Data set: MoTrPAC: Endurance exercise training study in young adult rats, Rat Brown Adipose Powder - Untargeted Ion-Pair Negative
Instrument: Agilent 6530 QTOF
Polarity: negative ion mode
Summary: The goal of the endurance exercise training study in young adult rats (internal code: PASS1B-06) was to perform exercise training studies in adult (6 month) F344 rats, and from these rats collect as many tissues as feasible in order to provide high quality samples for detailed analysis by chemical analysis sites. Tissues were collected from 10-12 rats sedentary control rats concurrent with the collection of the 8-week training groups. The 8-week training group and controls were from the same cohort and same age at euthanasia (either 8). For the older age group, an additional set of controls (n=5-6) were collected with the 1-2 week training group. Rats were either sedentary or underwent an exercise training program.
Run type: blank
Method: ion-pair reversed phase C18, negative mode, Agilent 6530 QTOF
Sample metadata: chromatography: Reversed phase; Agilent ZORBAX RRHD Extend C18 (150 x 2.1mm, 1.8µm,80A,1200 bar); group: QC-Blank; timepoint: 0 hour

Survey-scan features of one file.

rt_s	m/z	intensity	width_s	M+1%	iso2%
1025	1082.834	1.4e3	7	-	-
1026	462.201	1.8e3	8	-	-
1026	1159.457	1.4e3	43	-	-
1026	783.553	1.3e3	16	77	-
1027	901.582	1.3e3	21	-	-
1028	572.311	4.2e3	9	43	-
1028	941.603	2.2e3	14	-	-
1028	1074.480	2.0e3	32	-	-
1028	125.982	1.8e3	12	-	-
1029	792.521	2.1e3	30	-	-
1029	468.282	1.6e3	21	-	-
1029	1020.596	1.5e3	7	55	-
1029	713.624	1.4e3	34	-	-
1029	725.622	1.3e3	13	-	-
1030	904.528	3.2e3	47	-	-
1031	1031.514	4.4e3	30	64	-
1031	778.565	1.5e3	7	-	-
1031	309.280	1.3e3	6	-	-
1032	143.991	3.3e3	85	-	-
1033	383.316	2.4e3	7	-	-
1033	837.560	1.3e3	28	-	-
1034	940.605	2.4e3	31	-	-
1034	834.577	1.3e3	30	-	-
1034	930.539	1.3e3	6	-	-
1035	1115.478	2.7e3	8	-	-
1035	803.614	2.2e3	8	-	-
1035	744.603	1.7e3	10	-	-
1035	743.647	1.6e3	34	-	-
1036	1030.503	3.5e3	20	-	-
1036	561.358	2.1e3	138	-	-
1036	125.982	1.7e3	8	-	-
1036	877.557	1.5e3	35	-	-
1037	413.328	3.9e3	28	-	-
1038	931.539	1.3e3	8	-	-
1039	598.516	1.6e3	27	-	-
1040	819.632	2.6e3	10	-	-
1041	836.545	1.4e3	33	-	-
1042	780.555	3.8e3	18	68	-
1042	801.612	3.3e3	35	-	-
1042	1055.515	3.1e3	16	-	-
1042	707.553	1.9e3	11	-	-
1042	834.650	1.4e3	30	-	-
1042	795.559	1.3e3	48	-	-
1042	758.544	1.3e3	9	-	-
1043	930.570	1.4e3	11	-	-
1044	1115.482	3.3e3	22	-	-
1044	941.584	2.2e3	17	-	-
1044	939.624	1.6e3	31	-	-
1044	938.574	1.5e3	7	-	-
1045	706.556	3.6e3	24	-	-
1045	818.589	3.0e3	54	-	-
1045	740.521	2.8e3	32	56	-
1047	780.548	3.9e3	5	-	-
1047	733.549	2.7e3	43	-	-
1047	1053.500	2.2e3	14	-	-
1048	782.547	4.2e3	21	-	-
1048	957.637	3.7e3	41	-	-
1048	705.573	3.6e3	28	-	-
1048	912.575	1.5e3	25	-	-
